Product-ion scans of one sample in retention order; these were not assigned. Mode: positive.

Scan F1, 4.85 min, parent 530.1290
[91.0631,337] [95.0080,225] [134.9934,218] [171.0167,615] [183.0615,384] [201.0908,225] [210.1513,284] [212.0599,218] [220.9207,225] [231.0623,999] [231.8956,192] [232.0670,417] [233.1126,291] [242.0515,245] [248.1304,278] [250.0371,311] [250.9127,192] [256.0969,251] [262.7679,324] [273.1082,741] [274.1120,609] [276.9099,278] [300.8892,199] [301.1724,258] [302.1472,298] [314.1299,238] [366.8458,212] [433.9517,212] [436.7548,245] [456.8076,278] [471.0912,205] [510.1204,225] [511.0954,232] [511.1269,218] [512.1398,331] [513.1086,218]

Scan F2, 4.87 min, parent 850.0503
[92.0305,166] [117.0027,283] [133.9801,230] [222.1056,144] [232.9150,216] [236.9632,158] [249.8923,189] [293.7511,171] [319.8989,185] [319.9344,162] [329.1742,171] [411.9407,153] [421.9910,189] [432.9157,216] [434.3787,166] [456.9734,288] [466.8328,149] [495.9648,175] [500.3180,153] [501.9709,189] [512.3604,198] [537.8438,175] [563.9731,180] [660.6992,175] [675.9664,257] [676.0051,360] [685.1288,166] [693.9979,248] [695.9969,166] [774.4076,171] [797.0405,175] [805.3782,189] [807.9163,158] [807.9902,999] [809.0140,526] [810.0240,171]

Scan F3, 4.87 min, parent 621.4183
[123.1326,93] [130.9769,106] [181.1251,129] [188.0280,145] [203.0597,126] [204.1133,148] [229.8573,155] [253.0325,132] [260.9642,113] [261.1604,155] [328.9720,77] [331.2175,81] [343.8983,151] [366.1827,119] [378.8820,87] [385.1097,142] [385.1526,32] [386.6970,180] [387.1042,164] [438.9953,42] [504.2343,129] [505.3253,90] [507.5065,110] [533.1553,119] [544.2973,106] [581.4920,100] [618.5787,100] [619.6087,93] [619.7375,55] [621.4160,999]

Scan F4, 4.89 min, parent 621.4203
[110.1043,57] [203.0597,76] [211.0524,50] [224.9084,30] [246.9186,51] [299.0863,60] [324.2314,49] [358.3339,64] [373.3816,54] [375.7042,46] [382.8204,39] [387.8054,37] [389.2452,75] [391.9790,42] [421.2268,49] [435.9689,55] [459.8369,62] [462.2686,51] [472.8120,35] [505.3298,37] [559.2338,61] [559.9636,21] [560.2321,55] [563.3408,36] [581.5352,68] [585.9110,58] [597.2140,40] [607.7464,36] [615.2074,28] [616.9315,24] [619.3511,62] [621.4177,999]

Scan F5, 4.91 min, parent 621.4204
[132.9294,20] [152.9478,19] [165.0853,20] [176.1350,21] [250.1755,31] [251.1804,27] [257.2384,25] [258.1393,20] [274.8899,20] [279.0900,21] [319.1233,20] [341.2276,21] [362.4257,23] [371.2483,21] [376.8122,22] [396.2263,29] [422.9359,24] [442.5051,21] [444.8989,21] [445.2768,20] [450.8209,24] [455.0141,20] [459.9479,21] [461.1951,25] [471.0176,21] [506.3549,21] [515.7990,21] [519.0132,24] [524.2042,28] [527.4537,22] [575.3842,22] [580.0052,20] [587.4199,23] [604.2139,26] [613.9147,22] [621.4178,999]

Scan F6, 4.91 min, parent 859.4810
[136.0754,160] [196.0620,167] [235.1376,213] [306.1735,152] [331.0147,156] [385.0745,160] [391.2222,304] [392.2015,182] [404.2414,175] [405.2404,156] [421.2676,167] [422.2404,327] [423.2294,319] [453.2248,501] [454.2291,160] [455.2349,198] [466.2398,213] [491.8026,175] [500.3224,156] [539.2756,186] [579.3317,156] [580.3110,281] [581.3280,289] [582.3514,270] [597.3404,399] [629.7514,152] [638.2758,160] [668.0607,201] [674.7752,171] [700.7463,171] [738.3947,228] [750.3551,186] [753.4222,198] [755.4394,452] [826.8069,171] [859.4722,999]

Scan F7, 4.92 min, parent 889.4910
[107.9617,146] [153.0512,139] [159.1105,143] [310.1564,139] [315.1077,153] [317.1248,157] [347.9219,185] [353.1910,146] [391.2110,146] [404.2334,205] [406.2647,150] [453.2182,157] [453.2752,178] [454.2291,167] [466.2372,188] [484.7704,139] [489.7876,139] [532.0712,164] [570.0259,157] [580.2964,178] [647.8297,139] [667.0271,164] [689.6163,164] [716.1724,139] [755.4153,171] [755.5104,174] [755.8934,181] [756.4312,223] [758.4401,153] [793.5550,185] [859.0634,191] [859.4719,999] [860.4712,306] [861.4913,296] [862.4484,209] [889.4843,359]

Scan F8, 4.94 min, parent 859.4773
[130.0515,88] [158.9122,108] [196.0535,93] [198.0719,129] [206.1542,145] [235.1254,103] [296.1505,119] [299.1826,119] [309.1740,232] [310.1515,132] [321.2101,103] [355.2061,116] [360.8813,101] [391.2108,163] [403.3374,108] [408.2688,132] [409.2345,101] [422.2771,119] [453.2223,111] [466.2351,124] [467.2455,240] [494.7774,95] [538.3192,116] [550.3315,101] [578.5919,111] [579.3485,98] [581.2940,108] [581.3387,152] [597.3254,173] [602.0289,150] [621.3486,98] [656.3475,108] [737.3977,119] [755.4280,114] [790.6252,98] [859.4763,999]

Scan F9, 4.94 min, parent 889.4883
[73.0096,183] [198.0776,147] [315.1041,140] [343.0166,140] [369.2281,143] [391.1872,165] [391.2187,211] [422.2648,158] [453.2153,261] [462.8763,154] [467.1810,161] [485.2217,136] [502.9835,193] [537.7236,154] [544.2832,140] [564.2716,150] [579.3052,276] [584.7792,147] [597.3394,150] [598.3364,265] [642.2850,143] [682.0584,136] [694.4906,175] [701.3627,179] [701.4312,147] [753.3181,150] [755.4337,304] [756.4515,150] [787.0365,175] [818.7059,140] [858.1971,186] [859.4769,999] [860.4736,354] [861.4920,236] [862.5055,211] [889.4792,265]

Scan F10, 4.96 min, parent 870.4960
[127.0772,382] [182.0718,529] [238.9064,578] [246.1591,431] [304.0631,352] [305.9819,402] [350.2309,362] [412.2112,343] [436.9949,372] [437.2305,999] [450.2424,705] [483.2464,480] [495.0917,352] [539.2939,480] [551.0881,362] [575.0498,352] [580.3357,402] [581.3344,548] [581.3796,607] [586.2914,382] [595.3131,392] [614.6099,382] [615.0146,352] [637.4863,548] [651.3244,352] [696.8107,382] [702.9976,382] [703.1190,402] [721.8397,382] [739.4268,392] [740.4293,529] [740.5085,460] [843.4744,803] [845.4584,529] [845.5974,343] [859.6086,343]

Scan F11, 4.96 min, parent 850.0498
[82.0124,136] [127.0525,118] [164.1022,130] [169.1001,148] [192.1411,133] [238.1318,136] [244.1584,133] [248.1553,130] [249.1565,124] [270.9738,127] [282.1673,118] [286.1732,139] [297.2269,127] [322.2052,145] [336.2713,160] [343.7209,133] [348.9694,164] [363.2331,136] [398.2562,276] [409.2063,115] [410.2659,121] [413.7360,121] [431.9380,136] [511.1805,124] [522.3110,430] [543.9489,133] [563.9676,130] [564.0022,124] [598.7516,127] [600.9110,124] [603.1134,160] [679.3997,118] [733.0964,136] [807.9968,999] [808.9850,166] [813.3047,118]

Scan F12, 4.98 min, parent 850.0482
[104.9655,264] [150.0814,284] [154.1216,206] [156.9462,239] [236.9635,277] [276.9731,213] [288.1293,309] [304.9174,232] [340.9334,374] [351.9576,258] [379.0135,213] [398.2452,200] [416.2416,219] [431.9478,251] [454.9587,219] [456.9349,239] [464.0331,239] [469.9900,316] [506.9101,271] [523.9534,329] [544.0231,258] [563.9680,806] [565.0235,226] [567.0359,277] [604.7812,232] [607.5695,239] [624.1249,309] [629.1769,226] [635.9495,258] [697.6674,258] [706.9661,206] [721.0004,251] [748.6656,239] [807.9935,999] [808.9797,309] [809.0109,226]

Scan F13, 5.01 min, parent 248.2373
[105.0655,201] [106.0705,251] [107.0709,262] [120.0753,279] [147.1046,195] [163.1401,240] [174.0806,173] [175.8577,179] [176.1368,318] [177.1480,246] [191.1382,234] [194.9043,218] [204.1786,251] [205.1894,45] [248.2398,999]

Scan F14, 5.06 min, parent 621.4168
[150.0011,157] [158.8270,170] [218.9403,136] [229.9358,123] [244.8651,183] [250.9538,136] [264.1085,111] [276.8835,213] [277.1882,115] [305.0290,89] [319.1945,166] [343.8135,68] [350.9989,179] [354.9175,174] [368.8460,174] [369.2245,166] [395.2842,145] [400.2578,94] [403.1738,85] [414.0846,119] [421.2024,234] [444.1815,128] [465.9347,208] [488.1815,38] [491.1675,119] [495.9029,68] [517.9621,42] [546.7659,174] [554.8514,119] [594.0763,51] [613.1705,77] [619.3940,540] [621.4148,999]

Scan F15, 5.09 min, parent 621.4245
[135.1160,469] [137.0593,481] [146.0974,758] [148.1179,469] [158.9599,565] [199.1479,349] [200.1941,277] [208.9528,517] [212.8751,385] [227.1227,578] [235.1713,626] [303.1548,325] [303.9003,373] [317.1532,289] [327.1877,626] [368.8346,433] [373.2702,421] [388.8371,565] [390.8412,457] [400.8553,301] [405.0503,457] [416.0349,349] [421.2106,289] [446.8912,349] [489.8011,361] [551.5652,553] [558.8670,325] [562.0569,421] [563.9742,277] [570.0214,325] [594.4354,409] [616.3535,265] [617.0948,289] [619.4000,999] [619.4420,650] [621.4171,915]

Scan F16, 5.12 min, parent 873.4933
[133.9869,98] [195.0849,98] [211.1014,94] [211.7525,102] [270.0539,118] [310.1772,110] [332.1778,86] [351.1812,102] [405.2257,102] [418.2472,128] [419.2110,90] [431.1407,86] [455.2295,102] [467.2364,334] [468.2499,94] [470.2056,92] [480.2458,163] [481.2751,102] [534.7461,88] [538.2896,88] [577.2997,90] [581.3219,110] [593.3579,153] [611.3599,153] [612.3729,163] [617.8953,90] [697.3938,88] [716.3893,88] [717.3814,86] [717.4454,86] [725.7107,86] [769.4450,185] [769.5297,94] [770.4687,130] [771.4523,104] [873.4902,999]

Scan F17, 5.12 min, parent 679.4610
[203.0737,66] [204.0534,77] [224.9381,82] [240.9162,52] [243.1518,84] [256.0999,84] [279.0233,62] [295.1169,67] [302.2057,64] [312.9878,69] [338.8748,77] [342.7953,56] [344.0826,69] [378.1073,56] [386.1685,49] [386.2546,73] [416.8142,62] [429.2624,69] [437.1703,58] [456.3181,97] [464.8994,56] [478.9681,109] [554.5695,60] [558.4053,69] [567.1968,49] [568.7669,81] [589.9111,71] [597.1649,60] [601.2768,51] [604.1205,49] [617.1238,52] [621.7800,67] [625.3734,62] [630.4304,67] [674.3250,67] [679.4595,999]

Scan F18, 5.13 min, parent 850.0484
[113.0578,151] [114.0612,197] [144.1169,188] [172.0977,332] [173.0972,164] [175.9949,209] [179.1083,147] [220.1373,172] [220.9323,201] [227.9240,151] [237.9474,151] [261.9681,168] [278.2160,201] [385.9026,225] [391.1359,270] [398.2433,164] [423.1649,151] [468.2914,147] [479.9966,160] [486.1255,164] [488.7791,147] [490.8449,168] [492.6589,221] [569.3033,151] [587.3464,176] [590.8589,147] [610.7671,151] [630.1255,160] [635.9594,151] [655.9699,176] [675.9770,209] [679.7990,164] [797.0286,156] [807.9906,999] [810.9846,164] [848.4643,180]

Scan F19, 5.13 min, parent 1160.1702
[230.1227,70] [235.7910,73] [237.1042,105] [238.9370,120] [239.1032,129] [239.1610,999] [240.0829,132] [240.1575,161] [241.0676,152] [242.0760,129] [256.0521,88] [279.1563,94] [322.1666,108] [409.1695,114] [447.9431,126] [549.8365,152] [561.8203,73] [655.8068,79] [666.2917,67] [712.7512,103] [760.5182,100] [763.3860,76] [781.3067,135] [805.1008,94] [829.0799,85] [829.7734,82] [932.3456,100] [942.3572,79] [944.0026,149] [944.1298,141] [944.9879,167] [950.4163,76] [998.0460,85] [1049.9351,73] [1068.9027,76] [1138.2106,126]

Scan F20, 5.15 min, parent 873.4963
[95.0467,181] [132.9889,166] [158.9698,160] [194.0882,181] [210.0801,117] [212.0891,135] [291.1438,175] [323.9553,120] [336.9358,123] [347.0721,175] [354.8684,120] [394.2043,123] [405.2362,132] [418.2499,123] [426.8371,132] [430.2238,126] [433.2716,120] [443.1498,132] [446.2682,120] [455.2304,240] [468.2311,138] [470.7625,160] [482.8614,145] [489.1664,154] [515.9523,126] [531.0201,123] [533.3571,132] [559.8455,129] [611.3424,218] [625.3237,154] [695.3613,138] [696.7265,126] [715.3931,194] [716.3849,197] [754.4381,120] [873.4912,999]

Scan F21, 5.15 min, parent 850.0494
[113.0580,181] [127.0839,152] [135.0048,164] [155.0013,189] [172.0998,214] [173.1051,210] [185.9486,152] [245.9356,152] [287.1706,148] [288.8120,193] [356.7718,197] [380.2505,226] [382.0145,164] [402.1949,185] [416.2700,164] [421.9784,181] [442.0193,177] [452.8089,226] [462.9746,206] [515.9614,173] [523.9624,152] [536.8331,230] [551.6815,169] [575.0687,164] [588.7322,173] [608.8897,156] [612.3323,238] [618.5139,173] [635.9810,173] [675.9801,226] [693.4051,169] [772.0439,156] [805.3212,164] [808.0014,999] [808.1591,169] [808.9977,210]

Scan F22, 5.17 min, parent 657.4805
[117.0921,918] [175.0906,268] [175.1353,203] [199.0889,333] [211.0207,260] [241.1377,999] [243.1427,317] [248.9462,300] [301.2069,227] [303.2344,41] [327.1588,260] [329.2428,252] [340.0632,300] [341.0586,187] [348.8172,203] [389.2217,227] [407.1559,187] [410.9921,300] [416.2176,341] [417.9735,333] [437.2005,284] [453.8051,341] [474.8482,366] [495.7698,357] [514.8323,57] [515.0897,211] [537.0319,171] [592.2924,366] [617.3766,276] [617.4557,65] [655.3947,65]

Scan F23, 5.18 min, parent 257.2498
[49.9475,55] [64.8855,644] [105.0492,377] [107.0887,422] [131.0840,344] [132.0337,555] [141.0797,555] [146.1167,488] [156.0823,522] [160.0810,500] [160.9283,233] [171.1208,166] [184.1240,322] [187.1009,999] [198.1103,389] [198.1381,433] [201.1160,444] [205.1525,411] [212.9331,633] [215.8707,311] [219.1081,389] [227.1377,433] [254.8785,300]

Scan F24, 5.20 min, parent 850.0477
[104.1231,35] [109.0668,41] [113.0612,36] [127.0772,33] [179.0765,39] [207.2101,39] [216.9305,31] [243.9565,43] [303.1160,35] [323.9842,39] [332.2253,32] [348.1029,38] [368.8689,32] [369.3354,44] [370.8593,40] [383.8570,37] [408.2127,33] [426.1552,35] [431.9225,51] [437.1928,999] [438.1934,339] [439.2030,63] [439.7004,36] [451.9584,42] [474.7485,32] [577.7260,44] [587.3862,35] [597.9682,33] [619.0739,32] [630.8658,41] [669.3681,35] [679.3119,35] [740.7527,31] [808.0015,190] [808.9979,51] [810.0102,35]

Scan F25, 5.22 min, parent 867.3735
[48.9232,23] [127.0750,33] [129.1023,27] [205.2551,31] [214.2129,28] [232.9637,24] [246.9937,43] [255.0183,28] [263.9985,27] [266.0267,23] [279.1732,30] [309.8201,26] [311.0826,33] [327.0868,30] [335.1046,25] [355.2175,25] [360.1371,26] [389.8502,23] [395.9967,28] [396.8447,33] [404.0054,26] [415.8157,23] [437.2061,66] [438.1967,26] [446.7312,28] [449.3389,32] [452.7839,24] [453.0634,30] [453.1663,999] [454.1736,309] [455.1744,114] [456.1752,24] [485.1957,34] [599.2635,26] [637.8084,24] [740.0217,32]

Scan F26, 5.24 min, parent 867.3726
[141.0514,58] [181.1010,34] [186.0682,47] [221.9396,33] [228.1527,36] [263.1584,33] [293.0796,34] [341.8456,58] [350.3951,41] [378.7000,34] [414.2142,34] [415.0774,36] [416.2217,35] [424.9236,34] [430.0178,39] [430.1375,41] [430.9428,54] [437.2017,114] [440.0594,52] [443.6783,44] [453.1660,999] [454.1686,232] [455.1662,128] [455.4007,33] [456.1732,96] [510.7310,34] [540.9131,34] [543.8472,46] [562.2881,38] [589.0419,48] [591.7985,63] [627.1372,42] [688.7649,36] [691.9182,37] [841.4130,47] [863.4708,46]

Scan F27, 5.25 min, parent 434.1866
[88.9597,685] [95.9883,385] [107.0867,428] [119.1004,628] [120.9822,614] [131.9559,442] [135.0790,913] [151.0731,528] [151.0976,628] [156.0500,657] [160.9813,614] [169.0599,814] [172.9220,542] [183.1127,357] [199.9830,514] [202.0938,657] [205.1696,599] [215.9380,385] [224.1451,514] [236.0909,999] [254.8944,500] [255.8136,328] [267.7630,285] [292.1365,228] [303.0786,442] [303.1236,471] [310.1355,428] [320.9611,585] [324.2207,342] [333.9616,485] [338.1062,342] [362.0887,328] [375.8201,785] [381.9565,757] [383.2646,400] [431.7488,243]

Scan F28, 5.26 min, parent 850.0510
[131.9079,238] [135.0882,164] [186.1116,140] [210.9224,201] [261.8685,181] [283.0742,181] [302.9088,144] [348.9808,185] [351.1480,148] [352.1781,189] [392.9450,173] [402.7942,177] [411.9489,148] [430.9469,152] [437.1945,999] [438.1717,140] [438.2007,300] [490.8322,164] [504.7663,152] [524.9565,169] [563.9655,152] [580.7341,177] [586.3207,173] [655.9828,185] [670.8261,177] [675.9871,321] [707.3318,206] [709.2333,144] [733.1346,164] [746.8593,181] [788.3104,193] [807.9965,909] [808.1257,148] [808.9938,304] [809.0101,177] [846.4778,160]

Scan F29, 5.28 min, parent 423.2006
[109.0647,755] [115.9074,898] [123.0178,612] [128.1024,999] [144.1816,918] [149.0373,898] [156.9787,734] [165.0035,530] [174.9799,612] [210.0820,612] [223.8173,816] [236.9141,877] [267.1282,877] [281.1786,775] [281.9568,836] [291.1915,652] [295.1411,877] [297.1927,979] [312.8999,775] [313.1887,571] [323.2179,795] [326.2593,734] [334.2161,652] [341.2349,591] [354.8836,652] [356.2797,673] [357.0240,918] [359.2386,999] [363.1990,449] [368.2460,632] [370.0470,428] [381.2060,693] [384.0597,673] [404.0973,632] [411.4076,612] [421.2368,693]

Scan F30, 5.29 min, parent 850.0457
[135.0049,176] [175.9950,149] [192.0336,276] [221.9068,221] [232.9727,176] [258.9586,217] [339.9482,176] [340.9261,149] [370.8898,244] [376.8701,154] [381.2565,149] [389.0174,235] [419.2480,172] [424.2303,194] [427.3186,163] [437.1950,217] [441.3127,217] [441.9944,172] [466.7639,181] [500.9904,176] [523.9581,208] [543.9580,167] [544.9429,190] [563.9645,303] [566.9697,163] [569.7740,163] [570.0068,185] [592.0120,154] [604.1454,163] [655.9738,185] [672.7862,226] [675.7682,190] [795.7879,154] [808.0039,999] [809.0072,294] [809.9993,149]

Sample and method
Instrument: maXis
Study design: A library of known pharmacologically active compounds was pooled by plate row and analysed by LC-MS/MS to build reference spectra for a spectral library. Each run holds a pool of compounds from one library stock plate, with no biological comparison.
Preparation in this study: Stock compounds (10 mM DMSO) pooled per row into methanol, diluted to 10 µM; Kinetex C18 column, 7 min water-acetonitrile gradient with 0.1% formic acid; Bruker maXis qTOF, positive ESI, data-dependent MS/MS.
Dose: 10 µM
Extract: methanol
Run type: standard
Dataset: NIH Pharmacologically Active Library
